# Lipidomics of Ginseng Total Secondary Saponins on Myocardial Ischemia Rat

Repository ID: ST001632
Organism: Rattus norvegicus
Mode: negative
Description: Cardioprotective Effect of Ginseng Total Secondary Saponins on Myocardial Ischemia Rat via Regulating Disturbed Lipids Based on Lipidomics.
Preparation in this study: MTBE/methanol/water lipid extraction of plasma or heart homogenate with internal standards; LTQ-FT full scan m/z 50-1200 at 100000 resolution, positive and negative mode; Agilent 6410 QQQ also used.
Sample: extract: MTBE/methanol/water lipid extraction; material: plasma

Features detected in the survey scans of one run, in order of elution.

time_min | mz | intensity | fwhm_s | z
13.26 | 856.976 | 2.1e3 | 7 | 3
13.26 | 857.079 | 2.0e3 | 8 | 3
13.26 | 848.603 | 1.9e3 | 8 | -
13.26 | 856.522 | 1.7e3 | 7 | -
13.26 | 859.022 | 1.6e3 | 6 | 2
13.26 | 857.034 | 1.5e3 | 7 | 3
13.28 | 858.522 | 4.5e3 | 7 | 3
13.28 | 858.539 | 4.2e3 | 6 | 3
13.28 | 858.867 | 4.2e3 | 4 | -
13.28 | 462.831 | 4.2e3 | 9 | -
13.28 | 857.362 | 3.7e3 | 5 | 2
13.28 | 858.311 | 3.7e3 | 5 | 2
13.28 | 725.510 | 3.7e3 | 7 | -
13.28 | 858.010 | 3.6e3 | 7 | 3
13.28 | 858.137 | 3.6e3 | 5 | 3
13.28 | 858.034 | 3.5e3 | 6 | 3
13.28 | 857.254 | 3.4e3 | 3 | 1
13.28 | 858.087 | 3.3e3 | 8 | 3
13.28 | 858.298 | 2.9e3 | 4 | 2
13.28 | 857.093 | 2.3e3 | 6 | 3
13.28 | 856.811 | 2.2e3 | 4 | 3
13.28 | 859.502 | 1.6e3 | 9 | -
13.28 | 856.832 | 1.5e3 | 6 | 3
13.30 | 757.596 | 6.9e3 | 5 | -
13.30 | 904.574 | 4.2e3 | 17 | -
13.30 | 875.598 | 3.0e3 | 16 | -
13.30 | 859.442 | 2.1e3 | 7 | -
13.31 | 942.658 | 5.5e3 | 10 | 1
13.31 | 638.573 | 4.9e3 | 5 | -
13.31 | 762.515 | 4.7e3 | 9 | -
13.33 | 832.595 | 2.1e3 | 9 | -
13.35 | 844.644 | 5.8e3 | 9 | -
13.35 | 808.668 | 5.6e3 | 5 | 1
13.35 | 889.619 | 5.5e3 | 10 | -
13.35 | 680.576 | 4.9e3 | 5 | -
13.35 | 664.589 | 4.8e3 | 5 | -
13.35 | 967.636 | 3.3e3 | 6 | -
13.35 | 644.599 | 3.3e3 | 4 | -
13.37 | 924.670 | 6.0e3 | 4 | -
13.37 | 896.645 | 4.5e3 | 4 | -
13.37 | 871.662 | 3.6e3 | 5 | -
13.37 | 905.608 | 3.0e3 | 8 | 1
13.37 | 802.541 | 2.2e3 | 14 | -
13.37 | 847.579 | 1.8e3 | 14 | -
13.38 | 870.548 | 3.8e3 | 15 | -
13.38 | 849.668 | 2.8e3 | 7 | -
13.38 | 792.533 | 2.5e3 | 13 | -
13.38 | 820.564 | 2.4e3 | 13 | -
13.40 | 922.692 | 5.4e3 | 5 | -
13.40 | 820.645 | 2.8e3 | 4 | -
13.40 | 876.616 | 2.6e3 | 4 | -
13.40 | 874.593 | 2.5e3 | 11 | -
13.42 | 868.675 | 9.9e2 | 6 | -
13.44 | 890.693 | 6.5e3 | 5 | -
13.44 | 791.491 | 4.8e3 | 8 | 1
13.44 | 627.409 | 4.6e3 | 24 | -
13.44 | 997.625 | 3.3e3 | 5 | -
13.44 | 435.845 | 2.8e3 | 8 | -
13.44 | 748.570 | 2.0e3 | 17 | -
13.44 | 845.270 | 1.6e3 | 4 | -
13.44 | 845.297 | 1.5e3 | 6 | -
13.44 | 845.396 | 1.5e3 | 4 | 2
13.44 | 845.406 | 1.5e3 | 4 | 2
13.44 | 846.456 | 1.3e3 | 4 | 3
13.44 | 427.295 | 8.7e2 | 8 | -
13.46 | 855.660 | 4.6e3 | 10 | -
13.46 | 889.701 | 4.2e3 | 5 | -
13.46 | 846.709 | 3.1e3 | 5 | -
13.46 | 952.673 | 3.1e3 | 4 | -
13.46 | 456.832 | 2.8e3 | 5 | -
13.46 | 846.788 | 2.5e3 | 4 | -
13.46 | 845.346 | 2.1e3 | 6 | 2
13.46 | 846.831 | 2.1e3 | 4 | -
13.46 | 734.395 | 1.9e3 | 6 | -
13.46 | 417.823 | 1.9e3 | 5 | -
13.46 | 845.379 | 1.6e3 | 4 | -
13.46 | 845.423 | 1.4e3 | 4 | 2
13.46 | 826.514 | 9.3e2 | 9 | -
13.47 | 893.606 | 4.7e3 | 9 | -
13.47 | 920.626 | 3.9e3 | 10 | -
13.47 | 700.602 | 3.3e3 | 8 | -
13.47 | 664.625 | 3.2e3 | 6 | -
13.47 | 895.602 | 2.9e3 | 8 | 1
13.47 | 829.643 | 1.4e3 | 12 | -
13.49 | 971.623 | 4.5e3 | 8 | -
13.49 | 913.716 | 1.4e3 | 6 | -
13.49 | 872.647 | 1.2e3 | 4 | -
13.51 | 678.605 | 6.7e3 | 7 | -
13.51 | 910.662 | 5.5e3 | 5 | 1
13.51 | 942.687 | 2.8e3 | 4 | -
13.53 | 828.694 | 3.6e3 | 7 | -
13.53 | 922.581 | 3.3e3 | 15 | -
13.53 | 862.648 | 2.8e3 | 8 | -
13.53 | 844.562 | 2.2e3 | 16 | -
13.53 | 899.583 | 2.0e3 | 9 | -
13.55 | 593.355 | 5.5e3 | 15 | -
13.55 | 805.581 | 3.4e3 | 7 | -
13.55 | 804.564 | 2.9e3 | 15 | -
13.55 | 698.418 | 2.5e3 | 7 | -
13.55 | 744.423 | 1.8e3 | 4 | -
13.55 | 782.607 | 1.6e3 | 4 | -
13.57 | 847.695 | 6.0e3 | 4 | 1
13.57 | 894.549 | 2.5e3 | 7 | -
13.58 | 875.677 | 4.7e3 | 8 | -
13.58 | 945.675 | 4.7e3 | 11 | -
13.58 | 940.647 | 3.8e3 | 29 | -
13.58 | 904.657 | 2.8e3 | 5 | -
13.58 | 966.663 | 2.1e3 | 18 | -
13.60 | 677.498 | 6.1e3 | 9 | 1
13.60 | 826.538 | 3.5e3 | 7 | -
13.60 | 860.516 | 2.8e3 | 8 | 3
13.62 | 953.695 | 5.7e3 | 7 | -
13.62 | 791.491 | 5.4e3 | 12 | -
13.62 | 463.839 | 4.6e3 | 8 | -
13.62 | 688.602 | 4.2e3 | 6 | -
13.62 | 860.840 | 4.0e3 | 6 | -
13.62 | 859.997 | 4.0e3 | 6 | 2
13.62 | 859.978 | 3.8e3 | 6 | 2
13.62 | 859.925 | 3.7e3 | 6 | 2
13.62 | 859.960 | 3.3e3 | 6 | 1
13.62 | 859.423 | 3.2e3 | 6 | 2
13.62 | 859.401 | 3.1e3 | 6 | 2
13.62 | 859.250 | 2.9e3 | 5 | 3
13.62 | 860.087 | 2.7e3 | 7 | 3
13.62 | 860.042 | 2.3e3 | 6 | -
13.62 | 860.076 | 2.1e3 | 5 | 2
13.62 | 861.003 | 2.0e3 | 5 | 2
13.62 | 859.150 | 2.0e3 | 6 | 3
13.62 | 860.894 | 1.9e3 | 7 | -
13.62 | 859.331 | 1.9e3 | 4 | -
13.62 | 860.060 | 1.8e3 | 7 | 3
13.62 | 859.204 | 1.8e3 | 4 | -
13.62 | 861.102 | 1.7e3 | 6 | 2
13.62 | 713.455 | 1.6e3 | 12 | -
13.62 | 855.579 | 1.5e3 | 9 | -
13.63 | 652.625 | 6.9e3 | 6 | -
13.63 | 860.795 | 5.6e3 | 6 | -
13.63 | 762.514 | 5.2e3 | 8 | -
13.63 | 860.601 | 4.7e3 | 5 | 1
13.63 | 1011.641 | 4.3e3 | 9 | -
13.63 | 860.885 | 3.9e3 | 5 | -
13.63 | 860.804 | 3.9e3 | 6 | -
13.63 | 860.593 | 3.7e3 | 5 | 3
13.63 | 860.849 | 3.7e3 | 6 | -
13.63 | 859.320 | 3.6e3 | 5 | 2
13.63 | 859.942 | 3.5e3 | 7 | 1
13.63 | 859.389 | 3.4e3 | 5 | 2
13.63 | 860.867 | 3.3e3 | 6 | -
13.63 | 859.375 | 3.1e3 | 7 | 2
13.63 | 859.951 | 3.1e3 | 7 | 2
13.63 | 859.969 | 3.0e3 | 9 | 2
13.63 | 859.292 | 3.0e3 | 5 | 1
13.63 | 860.005 | 2.9e3 | 6 | 3
13.63 | 860.050 | 2.7e3 | 6 | 2
13.63 | 860.904 | 2.7e3 | 6 | -
13.63 | 860.911 | 2.7e3 | 6 | -
13.63 | 859.344 | 2.6e3 | 7 | -
13.63 | 859.410 | 2.5e3 | 5 | 2
13.63 | 859.018 | 2.5e3 | 6 | 3
13.63 | 861.032 | 2.5e3 | 7 | -
13.63 | 860.140 | 2.4e3 | 6 | 3
13.63 | 859.225 | 2.3e3 | 5 | 3
13.63 | 860.975 | 2.2e3 | 7 | -
13.63 | 860.068 | 2.2e3 | 6 | 3
13.63 | 860.026 | 2.1e3 | 6 | 3
13.63 | 603.392 | 2.0e3 | 9 | -
13.63 | 858.757 | 1.9e3 | 7 | 3
13.63 | 858.931 | 1.7e3 | 5 | 3
13.63 | 861.022 | 1.6e3 | 5 | -
13.65 | 760.608 | 6.9e3 | 7 | 1
13.65 | 853.666 | 4.5e3 | 7 | -
13.65 | 966.690 | 3.5e3 | 9 | -
13.65 | 876.660 | 3.0e3 | 7 | -
13.65 | 859.174 | 3.0e3 | 5 | 3
13.65 | 859.306 | 2.3e3 | 7 | 1
13.65 | 860.930 | 2.0e3 | 5 | 2
13.65 | 860.984 | 1.9e3 | 6 | -
13.65 | 860.115 | 1.8e3 | 7 | 3
13.67 | 620.599 | 6.3e3 | 5 | -
13.67 | 985.639 | 6.1e3 | 11 | -
13.67 | 705.616 | 4.8e3 | 3 | -
13.69 | 907.621 | 4.3e3 | 6 | 1
13.69 | 882.705 | 3.9e3 | 6 | -
13.69 | 920.650 | 3.2e3 | 9 | -
13.69 | 424.831 | 1.9e3 | 7 | -
13.69 | 692.589 | 1.7e3 | 4 | -
13.70 | 934.642 | 4.6e3 | 12 | -
13.72 | 914.649 | 2.1e3 | 8 | -
13.72 | 802.542 | 1.8e3 | 8 | -
13.72 | 826.636 | 1.3e3 | 8 | -
13.74 | 601.394 | 4.3e3 | 12 | -
13.74 | 771.639 | 4.1e3 | 7 | 1
13.76 | 694.636 | 5.4e3 | 4 | -
13.76 | 873.653 | 2.3e3 | 7 | -
13.76 | 830.564 | 2.1e3 | 43 | -
13.76 | 713.438 | 1.1e3 | 19 | -
13.78 | 602.388 | 4.4e3 | 15 | -
13.78 | 668.620 | 3.9e3 | 5 | -
13.78 | 957.670 | 3.5e3 | 8 | -
13.78 | 713.500 | 1.4e3 | 11 | -
13.79 | 921.638 | 3.8e3 | 10 | -
13.79 | 958.688 | 3.7e3 | 7 | -
13.79 | 984.745 | 3.5e3 | 5 | -
13.79 | 698.418 | 3.4e3 | 13 | -
13.79 | 813.688 | 3.4e3 | 7 | -
13.79 | 912.720 | 3.4e3 | 7 | -
13.79 | 739.666 | 2.7e3 | 4 | -
13.81 | 780.635 | 6.1e3 | 8 | 1
13.81 | 1009.684 | 5.4e3 | 8 | 1
13.81 | 751.658 | 4.5e3 | 5 | -
13.81 | 874.687 | 4.3e3 | 7 | 1
13.81 | 948.658 | 2.5e3 | 4 | -
13.81 | 1010.761 | 2.3e3 | 5 | -
13.81 | 874.662 | 2.1e3 | 8 | -
13.81 | 925.664 | 1.8e3 | 17 | -
13.83 | 720.635 | 2.9e3 | 4 | -
13.83 | 873.617 | 1.5e3 | 7 | -
13.85 | 748.608 | 6.3e3 | 4 | -
13.85 | 719.631 | 3.4e3 | 7 | -
13.85 | 966.721 | 2.4e3 | 7 | -
13.87 | 890.684 | 4.1e3 | 8 | 1
13.87 | 748.570 | 2.8e3 | 28 | -
13.87 | 713.516 | 1.2e3 | 14 | -
13.89 | 916.704 | 5.6e3 | 10 | 1
13.89 | 856.612 | 1.4e3 | 9 | -
13.90 | 832.612 | 3.0e3 | 17 | -
13.92 | 778.562 | 2.4e3 | 9 | -
13.92 | 740.475 | 1.8e3 | 10 | -
13.94 | 942.719 | 4.6e3 | 4 | -
13.94 | 852.579 | 1.7e3 | 4 | -
13.94 | 826.516 | 1.5e3 | 8 | -
13.94 | 603.391 | 1.5e3 | 8 | -
13.96 | 736.481 | 1.7e3 | 8 | -
13.98 | 716.633 | 5.0e3 | 7 | -
13.98 | 742.500 | 4.4e3 | 38 | -
13.98 | 680.657 | 3.8e3 | 7 | -
13.98 | 682.636 | 3.4e3 | 8 | -
13.98 | 568.363 | 1.8e3 | 9 | -
13.98 | 871.583 | 1.7e3 | 20 | -
14.00 | 960.745 | 6.6e3 | 7 | 1
14.00 | 986.761 | 4.6e3 | 7 | 1
14.00 | 742.540 | 1.8e3 | 24 | -
14.00 | 713.443 | 1.4e3 | 9 | -
14.01 | 710.623 | 6.1e3 | 8 | -
14.01 | 955.713 | 4.5e3 | 7 | 1
14.01 | 737.642 | 3.1e3 | 4 | 1
14.01 | 766.540 | 1.6e3 | 13 | -
14.03 | 877.697 | 4.3e3 | 9 | 1
14.03 | 744.424 | 3.6e3 | 7 | -
14.03 | 738.663 | 3.6e3 | 9 | -
14.03 | 695.611 | 3.1e3 | 4 | -
14.03 | 821.568 | 1.9e3 | 20 | -
14.05 | 942.816 | 4.3e3 | 5 | 1
14.07 | 884.722 | 2.9e3 | 4 | -
14.10 | 1012.778 | 3.6e3 | 8 | -
14.10 | 694.765 | 1.2e3 | 7 | -
14.20 | 730.649 | 2.9e3 | 7 | -
14.21 | 662.647 | 5.1e3 | 7 | 1
14.21 | 776.640 | 5.1e3 | 4 | -
14.21 | 941.639 | 1.9e3 | 22 | -
14.23 | 832.597 | 3.0e3 | 25 | -
14.23 | 855.662 | 2.8e3 | 23 | -
14.25 | 860.520 | 1.6e3 | 10 | -
14.29 | 923.586 | 2.2e3 | 39 | -
14.30 | 802.538 | 1.6e3 | 7 | -
14.30 | 846.679 | 1.2e3 | 5 | -
14.34 | 1014.793 | 2.3e3 | 14 | -
14.34 | 895.553 | 1.8e3 | 28 | -
14.34 | 713.457 | 1.4e3 | 7 | -
14.34 | 836.567 | 9.2e2 | 7 | -
14.38 | 710.668 | 1.5e3 | 7 | -
14.41 | 829.582 | 2.0e3 | 19 | -
14.43 | 856.614 | 1.5e3 | 12 | -
14.47 | 712.638 | 4.9e3 | 5 | 1
14.47 | 918.548 | 1.2e3 | 10 | -
14.49 | 894.550 | 3.6e3 | 24 | -
14.49 | 925.664 | 1.5e3 | 8 | -
14.49 | 427.296 | 1.3e3 | 10 | -
14.51 | 851.565 | 4.4e3 | 109 | -
14.51 | 713.457 | 1.6e3 | 14 | -
14.51 | 791.492 | 1.6e3 | 12 | -
14.51 | 678.502 | 1.1e3 | 5 | -
14.54 | 854.576 | 2.8e3 | 12 | -
14.56 | 939.538 | 1.4e3 | 8 | -
14.56 | 847.648 | 1.1e3 | 12 | -
14.58 | 742.540 | 1.4e3 | 13 | -
14.60 | 927.680 | 1.4e3 | 11 | -
14.61 | 860.521 | 2.4e3 | 32 | -
14.61 | 850.494 | 1.2e3 | 14 | -
14.63 | 698.418 | 1.8e3 | 16 | -
14.65 | 886.524 | 9.1e2 | 7 | -
14.67 | 985.798 | 3.6e3 | 5 | 1
14.67 | 844.740 | 2.5e3 | 4 | -
14.69 | 1173.296 | 6.4e3 | 7 | 1
14.71 | 858.713 | 2.2e3 | 13 | 1
14.72 | 888.552 | 1.8e3 | 8 | -
14.72 | 717.479 | 1.7e3 | 9 | -
14.74 | 1016.809 | 2.5e3 | 9 | -
14.74 | 790.582 | 1.6e3 | 14 | -
14.76 | 817.536 | 1.7e3 | 21 | -
14.83 | 884.521 | 1.6e3 | 13 | -
14.83 | 880.611 | 1.1e3 | 7 | -
14.87 | 990.742 | 2.2e3 | 12 | -
14.89 | 964.728 | 4.5e3 | 8 | -
14.89 | 937.708 | 4.3e3 | 9 | 1
14.89 | 950.677 | 3.9e3 | 48 | -
14.89 | 886.555 | 3.6e3 | 31 | -
14.89 | 871.552 | 2.7e3 | 20 | -
14.91 | 792.533 | 6.3e3 | 42 | 1
14.91 | 898.581 | 6.0e3 | 20 | 1
14.91 | 922.582 | 4.5e3 | 14 | -
14.91 | 766.540 | 1.6e3 | 32 | -
14.92 | 860.696 | 4.7e3 | 24 | -
14.92 | 963.725 | 3.9e3 | 7 | -
14.92 | 829.581 | 2.1e3 | 15 | -
14.94 | 821.568 | 3.8e3 | 9 | -
14.94 | 805.581 | 3.4e3 | 50 | -
14.94 | 896.773 | 2.9e3 | 7 | -
14.94 | 856.665 | 1.7e3 | 12 | -
14.96 | 852.580 | 2.4e3 | 15 | -
14.96 | 822.559 | 1.7e3 | 15 | -
15.00 | 951.679 | 1.4e3 | 8 | -
15.02 | 828.580 | 3.5e3 | 33 | -
15.02 | 568.363 | 1.5e3 | 30 | -
15.02 | 427.296 | 1.5e3 | 9 | -
15.02 | 861.700 | 1.1e3 | 4 | -
15.03 | 819.552 | 4.9e3 | 20 | -
15.03 | 879.597 | 4.2e3 | 23 | -
15.03 | 401.280 | 1.6e3 | 27 | -
15.05 | 844.565 | 5.2e3 | 27 | -
15.05 | 820.565 | 5.1e3 | 42 | -
15.05 | 846.559 | 2.0e3 | 8 | -
15.07 | 742.540 | 2.3e3 | 9 | -
15.07 | 794.528 | 1.6e3 | 5 | -
15.07 | 830.567 | 1.4e3 | 16 | -
15.09 | 860.521 | 2.9e3 | 13 | -
15.09 | 790.583 | 1.5e3 | 11 | -
15.11 | 850.492 | 1.1e3 | 10 | -
15.12 | 895.553 | 2.4e3 | 56 | -
15.14 | 829.559 | 3.1e3 | 14 | -
15.18 | 896.773 | 3.5e3 | 7 | -
15.20 | 766.540 | 1.7e3 | 26 | -
15.22 | 600.391 | 4.9e3 | 12 | -
15.22 | 847.584 | 3.3e3 | 17 | -
15.22 | 817.537 | 2.7e3 | 5 | -
15.22 | 871.584 | 2.6e3 | 44 | -
15.22 | 698.419 | 1.5e3 | 5 | -
15.23 | 843.552 | 2.7e3 | 47 | -
15.23 | 791.492 | 2.0e3 | 11 | -
15.23 | 778.562 | 1.8e3 | 12 | -
15.25 | 677.498 | 4.4e3 | 45 | -
15.25 | 966.743 | 4.3e3 | 9 | -
15.27 | 939.724 | 6.8e3 | 8 | 1
15.27 | 949.752 | 2.8e3 | 5 | -
15.27 | 790.583 | 1.8e3 | 9 | -
15.31 | 899.737 | 5.1e3 | 5 | -
15.31 | 965.740 | 3.5e3 | 8 | -
15.31 | 889.707 | 3.3e3 | 8 | 1
15.31 | 415.296 | 9.8e2 | 12 | -
15.33 | 916.727 | 3.0e3 | 5 | -
15.33 | 868.566 | 9.0e2 | 7 | -
15.34 | 838.595 | 3.6e3 | 51 | -
15.34 | 725.510 | 3.0e3 | 49 | -
15.36 | 915.723 | 2.4e3 | 8 | -
15.38 | 816.533 | 3.6e3 | 19 | -
15.40 | 894.550 | 4.0e3 | 28 | -
15.40 | 794.529 | 1.9e3 | 17 | -
15.40 | 568.363 | 1.2e3 | 8 | -
15.42 | 977.839 | 2.1e3 | 5 | -
15.42 | 840.535 | 1.6e3 | 15 | -
15.43 | 854.575 | 2.2e3 | 10 | -
15.43 | 856.613 | 1.6e3 | 12 | -
15.45 | 830.563 | 9.1e2 | 8 | -
15.49 | 678.501 | 2.1e3 | 9 | -
15.49 | 836.567 | 1.4e3 | 10 | -
15.51 | 791.491 | 1.8e3 | 10 | -
15.56 | 742.540 | 1.3e3 | 9 | -
15.56 | 857.606 | 1.2e3 | 7 | -
15.62 | 830.566 | 1.5e3 | 11 | -
15.64 | 601.394 | 2.2e3 | 21 | -
15.65 | 698.419 | 1.9e3 | 17 | -
15.67 | 939.645 | 4.7e3 | 28 | -
15.67 | 941.640 | 1.7e3 | 10 | -
15.69 | 600.391 | 6.3e3 | 24 | -
15.69 | 976.838 | 4.1e3 | 9 | 1
15.73 | 602.388 | 2.1e3 | 10 | -
15.73 | 831.661 | 1.1e3 | 7 | -
15.76 | 904.577 | 2.7e3 | 5 | -
15.76 | 778.562 | 2.2e3 | 15 | -
15.76 | 832.613 | 1.6e3 | 36 | -
15.78 | 830.573 | 9.9e2 | 7 | -
15.80 | 742.540 | 1.8e3 | 14 | -
15.80 | 840.533 | 1.6e3 | 8 | -
15.85 | 944.759 | 2.5e3 | 9 | -
15.85 | 822.560 | 1.8e3 | 17 | -
15.87 | 901.752 | 3.8e3 | 5 | -
15.87 | 918.743 | 3.6e3 | 10 | 1
15.87 | 828.579 | 2.7e3 | 21 | -
15.89 | 891.723 | 5.7e3 | 9 | 1
15.89 | 950.677 | 4.1e3 | 34 | -
